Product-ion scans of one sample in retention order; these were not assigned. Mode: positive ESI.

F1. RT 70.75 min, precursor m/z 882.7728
865.911 <100%>; 847.800 <13%>; 791.892 <13%>; 701.812 <22%>; 643.725 <38%>; 628.520 <20%>; 627.693 <76%>; 626.712 <19%>; 625.685 <23%>; 624.585 <54%>
619.977 <12%>; 612.759 <27%>; 609.634 <15%>; 603.556 <20%>; 602.505 <35%>; 601.515 <77%>; 600.628 <12%>; 599.636 <76%>; 597.553 <25%>; 596.462 <16%>
561.459 <18%>; 543.483 <31%>; 527.620 <29%>; 515.400 <15%>; 457.346 <15%>; 421.272 <15%>; 373.349 <16%>; 341.279 <13%>

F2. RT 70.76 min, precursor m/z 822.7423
749.683 <4%>; 628.393 <4%>; 579.520 <9%>; 577.511 <46%>; 551.495 <41%>; 549.479 <100%>; 523.463 <50%>; 521.445 <11%>; 450.839 <3%>; 313.270 <11%>
285.237 <5%>; 265.250 <11%>; 247.239 <5%>; 239.233 <16%>; 237.220 <4%>; 219.208 <4%>; 211.202 <7%>; 184.070 <75%>; 147.869 <3%>; 139.142 <3%>
137.130 <4%>; 136.886 <3%>; 135.115 <6%>; 123.115 <16%>; 121.100 <8%>; 109.100 <25%>; 97.100 <8%>; 95.084 <24%>

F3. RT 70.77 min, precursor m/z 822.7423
805.879 <52%>; 804.573 <40%>; 765.442 <59%>; 764.658 <7%>; 756.305 <31%>; 712.791 <19%>; 594.018 <5%>; 577.747 <57%>; 576.469 <21%>; 569.928 <27%>
566.427 <9%>; 564.740 <18%>; 555.636 <21%>; 554.686 <24%>; 553.537 <64%>; 551.609 <33%>; 549.486 <100%>; 540.593 <15%>; 537.709 <58%>; 524.634 <25%>
511.886 <14%>; 461.516 <8%>; 388.248 <8%>; 348.334 <11%>; 307.305 <18%>

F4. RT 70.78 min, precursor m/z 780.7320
763.676 <20%>; 762.816 <100%>; 734.743 <17%>; 697.584 <62%>; 688.872 <51%>; 657.143 <22%>; 656.476 <65%>; 638.543 <72%>; 563.702 <13%>; 524.564 <32%>
468.426 <25%>; 451.438 <29%>; 393.314 <21%>; 324.215 <9%>

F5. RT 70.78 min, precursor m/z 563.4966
563.494 <100%>; 265.248 <5%>; 251.233 <12%>; 247.238 <3%>; 239.233 <8%>; 233.223 <6%>; 225.218 <5%>; 177.161 <2%>; 165.161 <3%>; 163.146 <4%>
153.125 <2%>; 151.146 <7%>; 149.130 <9%>; 139.110 <2%>; 137.130 <10%>; 135.115 <19%>; 125.131 <4%>; 125.094 <2%>; 123.115 <17%>; 121.099 <19%>
111.115 <14%>; 111.079 <2%>; 109.100 <33%>; 107.084 <6%>; 99.079 <2%>; 97.100 <25%>; 95.084 <49%>; 93.069 <5%>

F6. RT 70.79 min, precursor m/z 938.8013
639.524 <50%>; 625.509 <28%>; 617.542 <100%>; 591.524 <69%>; 353.300 <28%>; 339.284 <42%>; 269.223 <21%>; 265.249 <27%>; 203.176 <56%>; 201.161 <24%>
184.070 <28%>; 149.130 <31%>; 147.115 <27%>; 145.099 <27%>; 135.115 <47%>; 133.099 <45%>; 131.084 <41%>; 123.115 <33%>; 121.100 <61%>; 119.084 <53%>
117.068 <29%>; 109.100 <62%>; 107.084 <29%>; 105.068 <42%>; 97.100 <32%>; 95.084 <86%>; 93.069 <31%>; 91.053 <39%>

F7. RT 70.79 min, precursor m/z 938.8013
921.931 <29%>; 921.060 <100%>; 920.020 <30%>; 901.363 <19%>; 895.717 <17%>; 686.422 <15%>; 657.708 <22%>; 656.563 <22%>; 655.615 <24%>; 654.446 <23%>
634.562 <46%>; 633.531 <47%>; 631.561 <32%>; 628.489 <17%>; 625.376 <14%>; 620.973 <14%>; 617.549 <31%>; 609.691 <34%>; 605.662 <17%>; 603.611 <19%>
602.956 <22%>; 591.839 <30%>; 498.433 <13%>; 363.253 <12%>; 311.294 <13%>

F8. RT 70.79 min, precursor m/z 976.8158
631.556 <28%>; 265.249 <13%>; 203.177 <15%>; 201.161 <11%>; 171.114 <21%>; 161.130 <13%>; 159.115 <20%>; 157.099 <16%>; 149.130 <22%>; 147.115 <21%>
145.099 <30%>; 143.084 <15%>; 135.115 <47%>; 133.099 <36%>; 131.084 <47%>; 129.068 <20%>; 123.115 <25%>; 121.100 <62%>; 119.084 <42%>; 117.068 <34%>
111.115 <18%>; 109.100 <56%>; 107.084 <39%>; 105.069 <47%>; 97.100 <39%>; 95.084 <100%>; 93.069 <53%>; 91.053 <62%>

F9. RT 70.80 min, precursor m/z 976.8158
959.826 <69%>; 958.476 <5%>; 941.945 <9%>; 933.749 <2%>; 916.277 <9%>; 893.973 <4%>; 875.889 <3%>; 847.729 <2%>; 835.792 <2%>; 789.650 <3%>
677.644 <19%>; 675.665 <5%>; 673.600 <2%>; 671.682 <3%>; 655.580 <17%>; 651.651 <5%>; 649.631 <24%>; 631.634 <100%>; 629.617 <17%>; 627.653 <6%>
603.704 <5%>; 575.478 <5%>; 406.387 <2%>; 367.268 <4%>; 341.345 <3%>; 311.285 <9%>; 293.230 <5%>; 281.046 <2%>

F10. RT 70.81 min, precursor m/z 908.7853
891.907 <49%>; 890.890 <32%>; 849.839 <18%>; 848.734 <16%>; 653.665 <18%>; 652.645 <60%>; 651.615 <66%>; 650.635 <36%>; 630.590 <12%>; 629.767 <10%>
628.619 <19%>; 627.584 <66%>; 626.570 <75%>; 625.525 <100%>; 624.546 <100%>; 623.589 <69%>; 622.519 <10%>; 604.615 <11%>; 603.684 <11%>; 601.601 <36%>
600.673 <38%>; 599.662 <35%>; 580.538 <23%>; 579.626 <17%>; 578.574 <11%>; 573.608 <10%>; 553.592 <12%>; 311.327 <12%>

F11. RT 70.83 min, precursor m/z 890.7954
874.844 <2%>; 873.808 <66%>; 855.818 <4%>; 631.658 <2%>; 619.616 <9%>; 618.696 <5%>; 617.566 <10%>; 616.694 <6%>; 615.602 <2%>; 605.575 <46%>
604.576 <43%>; 603.568 <14%>; 602.590 <4%>; 601.688 <2%>; 593.568 <9%>; 592.521 <12%>; 591.543 <100%>; 590.547 <89%>; 589.568 <23%>; 588.584 <1%>
579.674 <3%>; 578.601 <2%>; 577.604 <15%>; 576.613 <10%>; 575.590 <3%>; 565.636 <3%>; 564.556 <2%>; 562.575 <2%>

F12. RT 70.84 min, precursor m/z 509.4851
491.060 <21%>; 470.962 <14%>; 453.086 <11%>; 450.862 <16%>; 448.918 <9%>; 439.731 <40%>; 413.358 <9%>; 411.343 <13%>; 397.490 <10%>; 290.344 <11%>
289.335 <11%>; 269.249 <100%>; 257.236 <13%>; 253.240 <28%>; 233.173 <12%>; 229.163 <28%>; 221.102 <9%>; 212.164 <11%>; 211.177 <43%>; 197.217 <11%>
169.182 <74%>; 165.179 <22%>; 151.957 <11%>; 151.141 <21%>; 141.147 <83%>; 137.114 <32%>; 129.153 <7%>; 127.160 <86%>

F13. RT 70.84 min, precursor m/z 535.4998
513.205 <2%>; 480.166 <2%>; 307.294 <3%>; 295.261 <4%>; 292.937 <2%>; 269.243 <4%>; 256.280 <2%>; 237.218 <6%>; 219.206 <6%>; 218.213 <2%>
211.202 <6%>; 205.193 <2%>; 163.145 <4%>; 158.823 <2%>; 151.145 <3%>; 149.130 <6%>; 137.130 <8%>; 135.115 <11%>; 125.130 <10%>; 123.115 <14%>
121.100 <11%>; 111.115 <43%>; 109.100 <27%>; 107.084 <4%>; 99.115 <3%>; 97.100 <100%>; 95.084 <33%>; 93.069 <3%>

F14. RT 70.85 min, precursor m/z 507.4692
507.471 <9%>; 356.707 <2%>; 293.028 <2%>; 247.238 <2%>; 241.212 <2%>; 240.962 <2%>; 231.734 <2%>; 219.939 <2%>; 217.256 <2%>; 201.182 <3%>
191.175 <2%>; 183.171 <6%>; 149.993 <2%>; 149.131 <4%>; 137.130 <5%>; 135.115 <4%>; 125.130 <6%>; 123.115 <8%>; 121.099 <9%>; 119.026 <2%>
113.130 <2%>; 111.115 <44%>; 109.100 <23%>; 107.084 <3%>; 97.100 <100%>; 95.084 <28%>; 93.962 <2%>; 93.069 <3%>

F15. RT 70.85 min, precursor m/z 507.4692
489.482 <3%>; 323.306 <6%>; 307.268 <100%>; 289.317 <54%>; 279.312 <5%>; 265.297 <3%>; 249.169 <4%>; 241.279 <7%>; 233.241 <6%>; 225.134 <24%>
223.218 <5%>; 219.225 <7%>; 209.213 <6%>; 205.140 <10%>; 193.235 <5%>; 191.133 <7%>; 183.028 <3%>; 177.165 <7%>; 169.148 <8%>; 163.166 <11%>
149.126 <15%>; 137.046 <6%>; 135.098 <7%>; 125.117 <8%>; 123.141 <14%>; 121.113 <9%>; 111.132 <7%>; 109.045 <12%>

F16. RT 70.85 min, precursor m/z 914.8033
629.541 <18%>; 617.541 <58%>; 615.525 <100%>; 603.525 <14%>; 601.510 <58%>; 591.527 <4%>; 589.508 <19%>; 587.494 <7%>; 339.285 <7%>; 279.264 <11%>
265.248 <19%>; 263.233 <12%>; 247.239 <5%>; 184.070 <12%>; 165.161 <4%>; 163.146 <8%>; 151.146 <5%>; 149.130 <12%>; 137.130 <8%>; 135.115 <16%>
123.115 <15%>; 121.099 <20%>; 111.115 <7%>; 109.100 <27%>; 107.084 <8%>; 97.100 <15%>; 95.084 <37%>; 93.069 <8%>

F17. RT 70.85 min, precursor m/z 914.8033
898.094 <25%>; 896.642 <100%>; 878.071 <10%>; 855.757 <14%>; 811.004 <10%>; 690.336 <8%>; 660.726 <9%>; 633.541 <33%>; 630.109 <23%>; 615.613 <74%>
605.172 <18%>; 603.636 <29%>; 601.824 <27%>; 589.613 <27%>; 587.621 <10%>; 584.837 <18%>; 575.787 <11%>; 562.679 <38%>; 555.501 <9%>; 491.686 <16%>
435.379 <17%>; 378.682 <36%>

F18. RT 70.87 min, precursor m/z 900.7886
883.795 <100%>; 865.781 <11%>; 655.638 <2%>; 631.730 <1%>; 629.641 <5%>; 627.559 <35%>; 605.656 <7%>; 603.582 <21%>; 601.539 <33%>; 599.557 <11%>
579.658 <3%>; 577.577 <41%>; 575.580 <5%>; 573.585 <2%>; 551.533 <19%>; 549.553 <1%>; 339.290 <1%>; 315.323 <2%>; 313.329 <2%>; 297.289 <1%>
289.348 <2%>; 271.253 <1%>

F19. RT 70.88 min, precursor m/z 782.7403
765.732 <82%>; 764.829 <61%>; 750.911 <12%>; 746.792 <9%>; 724.695 <59%>; 723.522 <94%>; 698.113 <7%>; 696.531 <11%>; 641.677 <16%>; 630.511 <14%>
599.772 <6%>; 586.682 <11%>; 579.915 <12%>; 578.529 <12%>; 575.097 <11%>; 569.393 <6%>; 564.737 <16%>; 551.458 <12%>; 537.653 <100%>; 523.564 <32%>
520.377 <7%>; 509.578 <57%>; 481.670 <9%>; 470.987 <21%>; 437.037 <15%>; 426.416 <11%>; 410.420 <14%>; 184.117 <68%>

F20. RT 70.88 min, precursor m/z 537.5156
416.028 <8%>; 300.059 <5%>; 299.299 <8%>; 299.059 <7%>; 297.273 <14%>; 282.274 <28%>; 282.045 <7%>; 281.293 <5%>; 281.046 <7%>; 257.244 <12%>
239.233 <28%>; 225.218 <17%>; 221.223 <6%>; 221.086 <5%>; 211.201 <4%>; 151.145 <11%>; 149.042 <7%>; 137.130 <19%>; 125.131 <10%>; 123.115 <40%>
113.131 <5%>; 112.118 <6%>; 111.115 <26%>; 109.100 <75%>; 99.115 <17%>; 98.103 <9%>; 97.100 <59%>; 95.084 <100%>

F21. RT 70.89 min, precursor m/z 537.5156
537.519 <100%>; 481.462 <2%>; 327.298 <1%>; 297.333 <5%>; 283.116 <2%>; 281.203 <12%>; 265.289 <1%>; 263.236 <4%>; 253.280 <2%>; 239.193 <18%>
225.190 <10%>; 224.249 <1%>; 211.182 <2%>; 207.248 <4%>; 183.158 <1%>; 179.158 <1%>; 178.204 <1%>; 177.122 <1%>; 169.186 <1%>; 167.068 <1%>
155.149 <2%>; 151.179 <4%>; 150.059 <1%>; 149.120 <1%>; 137.053 <6%>; 127.135 <3%>; 125.131 <4%>; 113.119 <1%>

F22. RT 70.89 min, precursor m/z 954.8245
655.547 <100%>; 654.542 <69%>; 653.543 <16%>; 605.531 <59%>; 604.529 <63%>; 603.522 <29%>; 340.287 <18%>; 339.285 <18%>; 266.252 <26%>; 265.249 <34%>
247.239 <15%>; 203.176 <18%>; 149.130 <22%>; 147.114 <15%>; 135.115 <42%>; 133.099 <28%>; 123.115 <18%>; 121.099 <50%>; 119.084 <20%>; 110.103 <16%>
109.100 <46%>; 107.084 <21%>; 105.068 <27%>; 97.100 <28%>; 96.087 <15%>; 95.084 <74%>; 93.068 <22%>; 91.053 <26%>

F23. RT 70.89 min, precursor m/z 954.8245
938.632 <3%>; 937.872 <100%>; 937.010 <27%>; 919.848 <6%>; 918.862 <2%>; 673.681 <3%>; 671.535 <3%>; 657.574 <2%>; 656.476 <3%>; 655.594 <26%>
654.599 <22%>; 653.610 <8%>; 632.618 <1%>; 631.684 <2%>; 630.558 <2%>; 629.586 <2%>; 628.594 <2%>; 627.570 <4%>; 626.543 <2%>; 609.594 <1%>
608.581 <2%>; 607.583 <1%>; 606.730 <2%>; 605.582 <17%>; 604.574 <18%>; 603.616 <7%>; 340.283 <2%>; 339.295 <1%>

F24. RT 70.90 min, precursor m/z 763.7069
623.705 <3%>; 535.503 <7%>; 507.472 <5%>; 495.432 <13%>; 389.193 <3%>; 361.042 <3%>; 257.243 <45%>; 229.213 <67%>; 219.206 <3%>; 211.200 <4%>
201.182 <100%>; 186.075 <7%>; 185.074 <16%>; 184.070 <83%>; 183.171 <3%>; 173.151 <4%>; 163.146 <3%>; 145.121 <4%>; 135.115 <4%>; 125.131 <10%>
123.115 <7%>; 121.100 <3%>; 111.115 <40%>; 109.099 <12%>; 103.074 <13%>; 100.111 <4%>; 97.100 <76%>; 95.084 <21%>

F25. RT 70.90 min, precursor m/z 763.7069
746.707 <12%>; 739.061 <4%>; 734.447 <2%>; 728.645 <7%>; 720.878 <5%>; 679.370 <4%>; 619.854 <4%>; 577.763 <7%>; 563.679 <76%>; 535.650 <48%>
521.461 <10%>; 507.552 <100%>; 495.568 <31%>; 480.312 <6%>; 415.773 <2%>; 331.350 <13%>

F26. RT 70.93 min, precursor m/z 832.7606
815.376 <29%>; 796.097 <82%>; 706.874 <23%>; 646.659 <81%>; 639.447 <40%>; 604.677 <38%>; 580.315 <81%>; 550.632 <74%>; 376.437 <34%>; 324.305 <25%>
184.059 <100%>

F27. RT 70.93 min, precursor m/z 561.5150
498.931 <2%>; 448.548 <2%>; 321.274 <4%>; 307.294 <4%>; 295.260 <4%>; 289.283 <4%>; 263.232 <5%>; 237.218 <8%>; 219.208 <5%>; 205.191 <2%>
203.971 <2%>; 165.162 <4%>; 163.145 <5%>; 151.146 <5%>; 149.130 <8%>; 139.110 <2%>; 137.130 <9%>; 135.115 <13%>; 125.131 <15%>; 123.115 <19%>
121.099 <14%>; 113.095 <2%>; 111.115 <55%>; 109.100 <26%>; 107.084 <4%>; 97.100 <100%>; 95.084 <33%>; 93.069 <4%>

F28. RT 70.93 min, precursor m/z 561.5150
543.590 <11%>; 505.518 <11%>; 487.482 <7%>; 365.395 <6%>; 321.282 <14%>; 319.332 <14%>; 307.349 <100%>; 305.371 <12%>; 295.300 <8%>; 281.227 <15%>
263.311 <9%>; 261.205 <7%>; 245.221 <13%>; 237.178 <20%>; 225.223 <11%>; 224.101 <6%>; 205.192 <26%>; 193.139 <11%>; 191.231 <8%>; 177.180 <11%>
163.139 <15%>; 153.163 <5%>; 151.132 <6%>; 149.143 <27%>; 137.122 <16%>; 135.012 <20%>; 123.119 <15%>; 121.120 <10%>

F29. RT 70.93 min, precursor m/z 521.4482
521.447 <100%>; 285.236 <3%>; 265.248 <5%>; 237.218 <11%>; 219.207 <8%>; 211.202 <13%>; 209.187 <3%>; 183.172 <11%>; 165.161 <4%>; 163.146 <3%>
153.125 <3%>; 151.146 <3%>; 149.130 <14%>; 139.110 <4%>; 137.131 <15%>; 135.115 <30%>; 125.131 <3%>; 125.094 <5%>; 123.115 <30%>; 121.099 <33%>
111.115 <17%>; 111.079 <4%>; 109.100 <53%>; 107.084 <6%>; 99.079 <4%>; 97.100 <30%>; 95.084 <73%>; 93.069 <10%>

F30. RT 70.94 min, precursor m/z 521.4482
437.338 <15%>; 381.310 <6%>; 313.386 <62%>; 286.039 <11%>; 285.265 <100%>; 283.271 <6%>; 275.195 <7%>; 266.019 <18%>; 265.250 <90%>; 263.190 <25%>
248.056 <25%>; 247.219 <4%>; 239.233 <40%>; 237.232 <66%>; 235.236 <8%>; 219.238 <44%>; 211.122 <53%>; 209.206 <43%>; 165.062 <21%>; 149.105 <17%>
138.970 <7%>; 137.993 <5%>; 137.089 <27%>; 135.144 <19%>; 123.028 <9%>; 121.165 <9%>; 109.088 <7%>

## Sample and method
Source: Homo sapiens
Mass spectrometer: LTQ Orbitrap Velos
Sample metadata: extract: MPLEx chloroform/methanol, organic phase (lipids); method: lipidomics LC-MS/MS, positive mode, C18 column, LTQ Orbitrap Velos; time: 48 h; strain: Calu-3; material: cultured lung cells, lipid extract; treatment: pandemic H1N1 influenza virus (Cal04)
Dataset: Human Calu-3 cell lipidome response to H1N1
